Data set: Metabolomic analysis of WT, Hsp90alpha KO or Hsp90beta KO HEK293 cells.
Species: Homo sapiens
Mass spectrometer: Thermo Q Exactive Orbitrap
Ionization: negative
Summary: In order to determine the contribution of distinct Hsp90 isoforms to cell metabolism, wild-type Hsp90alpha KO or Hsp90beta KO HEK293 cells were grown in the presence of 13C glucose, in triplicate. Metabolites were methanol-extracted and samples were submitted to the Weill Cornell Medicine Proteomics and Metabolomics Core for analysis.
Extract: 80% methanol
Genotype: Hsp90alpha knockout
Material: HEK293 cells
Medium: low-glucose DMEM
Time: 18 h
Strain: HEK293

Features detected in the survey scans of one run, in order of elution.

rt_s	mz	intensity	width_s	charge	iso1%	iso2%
605	646.054	1.9e5	10	-	-	-
605	405.119	1.8e5	10	-	-	-
605	185.155	1.0e5	83	-	-	-
605	191.020	9.1e4	13	-	-	-
605	591.141	8.3e4	8	-	-	-
605	221.984	7.8e4	11	-	-	-
605	292.036	7.6e4	7	-	-	-
605	880.168	5.5e4	5	-	-	-
605	231.006	4.8e4	21	-	-	-
605	152.047	4.5e4	44	-	-	-
606	341.109	3.4e5	12	1	18	-
606	141.031	2.3e5	66	-	-	-
606	381.128	1.2e5	6	-	-	-
606	896.096	1.1e5	9	-	-	-
606	121.039	9.5e4	10	-	-	-
606	170.046	7.2e4	13	-	-	-
606	523.029	6.7e4	7	-	-	-
606	163.015	5.0e4	7	-	-	-
608	874.114	4.3e5	8	1	29	33
608	205.082	3.8e5	8	-	-	-
608	190.072	3.1e5	36	-	-	-
608	167.021	2.8e5	14	-	-	-
608	999.136	2.5e5	8	-	-	-
608	374.037	2.4e5	10	-	-	-
608	363.097	2.3e5	12	-	-	-
608	202.072	2.3e5	10	-	-	-
608	190.039	1.6e5	19	-	-	-
608	506.122	1.3e5	8	-	-	-
608	771.075	1.3e5	11	-	-	-
608	195.051	6.4e4	4	-	-	-
609	220.093	2.0e5	9	-	-	-
609	123.970	2.0e5	9	-	-	-
609	222.047	1.9e5	7	-	-	-
609	230.103	1.8e5	6	-	-	-
609	305.064	1.7e5	8	-	-	-
609	136.892	1.4e5	12	-	-	-
609	250.020	1.2e5	14	-	-	-
609	191.056	9.1e4	21	-	-	-
609	125.998	7.7e4	5	-	-	-
609	360.087	6.9e4	8	-	-	-
610	154.028	4.6e5	11	-	-	-
610	168.036	3.9e5	7	-	-	-
610	245.114	3.5e5	11	-	-	-
610	160.061	2.9e5	15	-	-	-
610	347.103	2.9e5	8	-	-	-
610	277.051	2.9e5	14	-	-	-
610	132.058	2.6e5	12	-	-	-
610	148.071	2.2e5	5	-	-	-
610	294.087	2.2e5	13	-	-	-
610	359.169	2.1e5	6	-	-	-
610	259.123	2.0e5	8	-	-	-
610	316.080	1.9e5	8	-	-	-
610	156.025	1.7e5	9	-	-	-
610	208.935	1.7e5	6	-	-	-
610	198.018	1.6e5	8	-	-	-
610	237.124	1.2e5	7	-	-	-
610	255.110	1.1e5	8	-	-	-
610	163.072	1.1e5	7	-	-	-
610	291.131	9.7e4	13	-	-	-
610	165.019	7.7e4	17	-	-	-
610	403.129	4.5e4	7	-	-	-
611	145.108	3.4e5	12	-	-	-
611	161.981	2.9e5	8	-	-	-
611	395.145	2.2e5	8	-	-	-
611	324.098	2.0e5	14	-	-	-
611	380.104	1.7e5	13	-	-	-
611	107.225	1.6e5	8	-	-	-
611	265.990	1.4e5	7	-	-	-
611	145.038	1.3e5	7	-	-	-
611	872.126	1.3e5	6	-	-	-
611	82.470	1.0e5	7	-	-	-
611	143.046	4.9e4	23	-	-	-
611	143.989	3.9e4	8	-	-	-
612	254.279	1.5e5	6	-	-	-
612	188.104	6.4e4	7	-	-	-
613	109.041	4.6e5	15	-	-	-
613	124.015	2.9e5	12	-	-	-
613	207.127	2.5e5	9	-	-	-
613	123.972	2.1e5	11	-	-	-
613	242.134	1.5e5	9	-	-	-
613	93.632	1.5e5	7	-	-	-
613	316.097	1.1e5	22	-	-	-
613	97.041	9.9e4	55	-	-	-
613	244.985	5.7e4	18	-	-	-
615	171.973	2.8e5	13	-	-	-
615	124.016	2.5e5	4	-	-	-
615	149.075	1.3e5	7	-	-	-
615	351.454	1.0e5	13	-	-	-
615	124.022	9.3e4	9	-	-	-
615	183.031	6.8e4	12	-	-	-
615	71.013	4.0e4	9	-	-	-
615	84.045	3.6e4	12	-	-	-
616	152.996	4.6e5	27	-	-	-
616	132.868	1.2e5	5	-	-	-
616	351.464	1.2e5	8	-	-	-
616	364.119	9.9e4	9	-	-	-
616	142.038	4.8e4	8	-	-	-
617	145.109	3.6e5	9	-	-	-
617	106.923	2.0e5	18	-	-	-
617	383.103	1.3e5	8	-	-	-
617	182.035	1.3e5	9	-	-	-
617	464.986	1.0e5	7	-	-	-
617	276.057	7.1e4	16	-	-	-
617	101.682	4.6e4	7	-	-	-
617	543.015	4.2e4	11	-	-	-
617	89.097	4.0e4	16	-	-	-
618	319.107	2.7e5	20	-	-	-
618	125.001	2.6e5	9	-	-	-
618	145.076	2.1e5	13	-	-	-
618	328.484	1.7e5	14	-	-	-
618	299.985	1.5e5	18	-	-	-
618	132.886	1.4e5	13	-	-	-
618	399.074	1.3e5	26	-	-	-
618	155.010	8.6e4	13	-	-	-
618	515.992	8.0e4	6	-	-	-
618	238.984	7.5e4	9	-	-	-
618	461.991	6.8e4	15	-	-	-
618	182.046	3.7e4	13	-	-	-
618	353.988	3.5e4	9	-	-	-
619	144.970	4.3e5	18	-	-	-
619	130.889	3.2e5	19	-	-	-
619	123.949	2.9e5	14	-	-	-
619	248.979	2.5e5	18	-	-	-
619	290.088	2.4e5	19	-	-	-
619	82.972	2.4e5	24	-	-	-
619	354.986	2.1e5	12	-	-	-
619	108.920	1.9e5	17	-	-	-
619	188.068	1.8e5	16	-	-	-
619	356.983	1.8e5	14	-	-	-
619	250.976	1.7e5	14	-	-	-
619	355.984	1.6e5	14	-	-	-
619	145.076	1.3e5	5	-	-	-
619	357.981	1.3e5	9	-	-	-
619	328.062	1.1e5	6	-	-	-
619	127.943	1.0e5	9	-	-	-
619	305.977	1.0e5	7	-	-	-
619	460.992	8.8e4	8	-	-	-
619	288.120	8.3e4	7	-	-	-
619	317.129	7.5e4	7	-	-	-
619	490.489	7.4e4	12	-	-	-
619	110.985	7.2e4	6	-	-	-
619	327.068	3.6e4	9	-	-	-
620	125.946	3.2e5	18	-	-	-
620	164.012	1.6e5	30	-	-	-
620	154.993	1.5e5	28	-	-	-
620	126.998	1.4e5	19	-	-	-
620	199.970	1.4e5	13	-	-	-
620	331.480	1.1e5	11	-	-	-
620	91.967	1.0e5	14	-	-	-
620	358.980	1.0e5	7	-	-	-
620	409.986	9.8e4	11	-	-	-
620	110.917	8.8e4	9	-	-	-
620	366.976	8.6e4	23	-	-	-
620	752.287	7.3e4	14	-	-	-
620	332.478	6.6e4	9	-	-	-
620	498.991	6.1e4	13	-	-	-
620	240.982	5.2e4	13	-	-	-
622	74.940	3.0e5	20	-	-	-
622	462.989	1.2e5	13	1	41	-
622	133.052	1.1e5	14	-	-	-
622	70.044	6.4e4	7	-	-	-
622	166.009	5.6e4	18	-	-	-
622	694.675	5.2e4	11	-	-	-
622	146.967	5.2e4	7	-	-	-
622	266.983	4.6e4	9	-	-	-
623	125.001	2.1e5	23	-	-	-
623	411.983	1.2e5	19	-	-	-
623	91.031	7.8e4	6	-	-	-
623	290.775	6.8e4	21	-	-	-
623	286.880	5.7e4	5	-	-	-
624	80.975	4.5e5	32	-	-	-
624	301.983	3.1e5	19	-	-	-
624	329.483	3.0e5	13	-	-	-
624	128.892	2.9e5	19	-	-	-
624	303.980	2.6e5	15	-	-	-
624	330.481	2.6e5	11	-	-	-
624	246.982	1.7e5	17	-	-	-
624	383.484	1.7e5	6	-	-	-
624	183.007	1.6e5	24	-	-	-
624	407.989	1.4e5	8	-	-	-
624	327.486	1.3e5	11	-	-	-
624	144.992	1.3e5	65	-	-	-
624	173.996	1.1e5	28	-	-	-
624	70.043	1.1e5	5	-	-	-
624	489.491	8.6e4	12	-	-	-
625	311.109	3.9e5	19	-	-	-
625	144.870	3.4e5	19	-	-	-
625	288.778	1.6e5	28	-	-	-
625	148.863	1.3e5	17	-	-	-
625	185.003	5.0e4	8	-	-	-
625	118.970	4.4e4	12	-	-	-
626	146.867	3.4e5	19	-	-	-
626	130.042	1.9e5	44	-	-	-
626	166.029	1.5e5	9	-	-	-
626	96.922	1.2e5	32	-	-	-
626	192.959	9.1e4	19	-	-	-
626	91.031	8.6e4	11	-	-	-
626	128.040	5.2e4	11	-	-	-
626	194.989	4.3e4	14	-	-	-
628	78.959	2.2e5	15	-	-	-
628	246.020	1.6e5	12	-	-	-
628	162.843	1.3e5	27	-	-	-
628	344.075	1.1e5	15	-	-	-
628	239.925	1.0e5	7	-	-	-
628	145.978	1.0e5	7	-	-	-
628	205.931	8.8e4	6	-	-	-
628	131.051	8.1e4	7	-	-	-
628	323.056	6.8e4	10	-	-	-
628	136.877	6.3e4	5	-	-	-
628	108.902	5.6e4	9	-	-	-
628	114.003	5.6e4	8	-	-	-
628	336.098	5.2e4	8	-	-	-
629	145.057	4.5e5	12	-	-	-
629	183.963	4.1e5	20	-	-	-
629	158.046	2.1e5	40	-	-	-
629	334.101	1.2e5	11	-	-	-
629	164.840	1.2e5	14	-	-	-
629	328.963	1.0e5	8	-	-	-
629	292.059	1.0e5	7	-	-	-
629	169.098	7.8e4	27	-	-	-
629	147.975	7.8e4	8	-	-	-
629	205.017	7.6e4	14	-	-	-
629	156.912	6.8e4	14	-	-	-
629	197.022	6.7e4	21	-	-	-
629	139.999	6.3e4	12	-	-	-
629	331.162	5.9e4	8	-	-	-
629	241.922	5.6e4	8	-	-	-
629	155.059	5.5e4	17	-	-	-
629	118.047	5.1e4	7	-	-	-
630	224.988	2.8e5	8	-	-	-
630	226.986	2.6e5	12	-	-	-
630	203.020	2.4e5	10	-	-	-
630	134.056	1.8e5	10	-	-	-
630	316.115	1.2e5	14	-	-	-
630	203.933	6.7e4	8	-	-	-
630	170.911	5.7e4	18	-	-	-
630	218.103	5.1e4	18	-	-	-
631	208.935	4.0e5	19	-	-	-
631	149.056	4.0e5	12	-	-	-
631	347.103	3.3e5	23	-	-	-
631	174.947	3.2e5	17	-	-	-
631	82.954	3.1e5	17	-	-	-
631	293.081	2.9e5	13	-	-	-
631	312.120	2.6e5	11	-	-	-
631	95.976	2.4e5	26	-	-	-
631	111.999	2.3e5	12	-	-	-
631	136.892	2.2e5	37	-	-	-
631	139.043	2.1e5	26	-	-	-
631	169.020	1.8e5	11	-	-	-
631	173.082	1.8e5	32	-	-	-
631	210.932	1.7e5	19	-	-	-
631	298.124	1.7e5	11	-	-	-
631	230.103	1.5e5	25	-	-	-
631	296.091	1.4e5	8	-	-	-
631	294.130	1.2e5	12	-	-	-
631	217.091	1.2e5	18	-	-	-
631	190.072	1.1e5	27	-	-	-
631	256.050	1.1e5	19	-	-	-
631	264.119	1.1e5	12	-	-	-
631	84.951	1.1e5	14	-	-	-
631	170.833	1.1e5	21	-	-	-
631	135.945	1.1e5	24	-	-	-
631	88.988	1.0e5	29	-	-	-
631	132.043	9.5e4	13	-	-	-
631	216.036	8.0e4	20	-	-	-
631	314.112	7.9e4	11	-	-	-
631	328.115	7.7e4	6	-	-	-
631	273.101	7.7e4	23	-	-	-
631	147.049	7.6e4	10	-	-	-
631	174.041	7.6e4	26	-	-	-
631	391.147	7.6e4	12	-	-	-
631	186.052	7.6e4	17	-	-	-
631	77.567	7.0e4	12	-	-	-
631	387.152	6.7e4	14	-	-	-
631	188.093	6.0e4	26	-	-	-
631	248.054	5.5e4	27	-	-	-
631	162.982	5.4e4	12	-	-	-
631	217.048	5.2e4	10	-	-	-
632	76.031	3.2e5	7	-	-	-
632	161.057	2.6e5	13	-	-	-
632	222.066	1.8e5	25	-	-	-
632	261.066	9.7e4	20	-	-	-
632	421.035	4.8e4	6	-	-	-
632	178.978	4.3e4	12	-	-	-
633	213.017	3.6e5	13	-	-	-
633	134.943	2.5e5	30	-	-	-
633	545.070	2.2e5	15	-	-	-
633	809.112	1.5e5	18	-	-	-
633	132.954	1.5e5	18	-	-	-
633	704.107	1.5e5	14	-	-	-
633	246.057	1.3e5	29	-	-	-
633	792.147	1.2e5	13	-	-	-
633	213.008	8.0e4	11	-	-	-
633	583.048	6.2e4	11	-	-	-
635	705.102	2.2e5	15	1	32	-
635	662.609	1.2e5	12	-	-	-
635	708.121	1.1e5	13	-	-	-
635	446.145	8.7e4	12	-	-	-
635	907.163	6.4e4	5	-	-	-
635	216.046	4.3e4	10	-	-	-
636	720.070	3.9e5	18	-	-	-
636	216.018	2.0e5	14	-	-	-
636	339.063	1.8e5	12	-	-	-
636	581.050	1.8e5	15	-	-	-
636	77.567	1.2e5	11	-	-	-
636	993.682	1.1e5	6	2	64	-
636	126.905	8.7e4	46	-	-	-
636	84.991	8.7e4	39	-	-	-
636	664.616	8.5e4	12	-	-	-
636	327.134	8.5e4	12	-	-	-
636	246.978	7.0e4	6	-	-	-
636	361.045	5.5e4	10	-	-	-
637	667.125	2.3e5	17	-	-	-
637	104.031	1.3e5	4	-	-	-
637	877.176	9.1e4	10	-	-	-
637	282.065	8.9e4	17	-	-	-
637	186.114	6.8e4	21	-	-	-
637	226.103	6.0e4	10	-	-	-
637	126.056	6.0e4	7	-	-	-
638	148.062	2.9e5	15	-	-	-
638	250.093	2.9e5	18	-	-	-
638	206.049	2.0e5	12	-	-	-
638	294.087	1.6e5	19	-	-	-
638	237.124	1.5e5	29	-	-	-
638	395.059	1.2e5	12	-	-	-
638	127.004	1.1e5	29	-	-	-
638	350.104	1.1e5	14	-	-	-
638	725.086	1.0e5	13	-	-	-
638	393.061	9.2e4	8	-	-	-
638	357.107	8.8e4	13	-	-	-
638	789.135	8.3e4	13	-	-	-
638	543.064	8.1e4	8	-	-	-
638	168.914	7.5e4	24	-	-	-
638	143.046	7.4e4	23	-	-	-
638	140.072	7.0e4	21	-	-	-
638	164.035	6.6e4	25	-	-	-
638	255.110	6.0e4	12	-	-	-
638	239.129	5.5e4	21	-	-	-
638	73.570	4.5e4	6	-	-	-
639	229.083	4.2e5	24	-	-	-
639	228.051	2.9e5	14	-	-	-
639	358.126	2.5e5	15	-	-	-
639	348.108	2.0e5	12	-	-	-
639	171.066	1.5e5	46	-	-	-
639	170.057	1.3e5	24	-	-	-
639	324.061	1.2e5	23	-	-	-
639	286.070	1.1e5	23	-	-	-
639	200.056	1.0e5	29	-	-	-
639	421.158	8.2e4	10	-	-	-
639	318.042	8.2e4	14	-	-	-
639	405.109	7.3e4	10	-	-	-
641	104.038	2.6e5	11	-	-	-
641	362.102	1.8e5	15	-	-	-
641	186.108	1.3e5	12	-	-	-
641	357.142	1.0e5	19	-	-	-
641	665.119	9.6e4	20	-	-	-
641	721.073	9.3e4	18	-	-	-
641	171.981	7.6e4	30	-	-	-
641	107.053	6.6e4	21	-	-	-
641	153.019	5.5e4	30	-	-	-
641	108.902	5.2e4	11	-	-	-
641	170.997	4.8e4	13	-	-	-
642	438.150	1.7e5	12	-	-	-
642	272.007	1.6e5	14	-	-	-
642	722.068	1.5e5	18	-	-	-
642	277.151	8.6e4	14	-	-	-
642	159.030	8.6e4	34	-	-	-
642	78.238	7.8e4	7	-	-	-
642	274.005	7.3e4	7	-	-	-
642	201.077	6.3e4	36	-	-	-
642	163.040	5.5e4	10	-	-	-
643	187.072	2.2e5	12	-	-	-
643	105.032	1.9e5	11	-	-	-
643	288.085	1.5e5	21	-	-	-
643	407.124	1.2e5	11	-	-	-
643	269.145	8.6e4	11	-	-	-
644	72.009	3.8e5	17	-	-	-
644	348.087	3.8e5	14	-	-	-
644	161.994	3.3e5	11	-	-	-
644	432.129	2.9e5	7	-	-	-
644	143.022	2.1e5	12	-	-	-
644	263.071	1.9e5	13	-	-	-
644	299.119	1.7e5	11	-	-	-
644	254.081	1.5e5	11	-	-	-
644	299.101	1.4e5	18	-	-	-
644	162.077	1.2e5	13	-	-	-
644	435.119	1.2e5	11	-	-	-
644	163.991	1.1e5	8	-	-	-
644	327.087	1.0e5	12	-	-	-
644	133.014	9.8e4	44	-	-	-
644	152.884	8.8e4	23	-	-	-
644	145.019	8.0e4	10	-	-	-
644	579.758	7.7e4	8	-	-	-
644	154.051	7.4e4	38	-	-	-
644	162.031	7.0e4	15	-	-	-
644	417.109	7.0e4	8	-	-	-
644	291.130	6.9e4	13	-	-	-
644	284.091	6.4e4	17	-	-	-
644	193.026	5.1e4	7	-	-	-
644	449.226	4.8e4	7	-	-	-
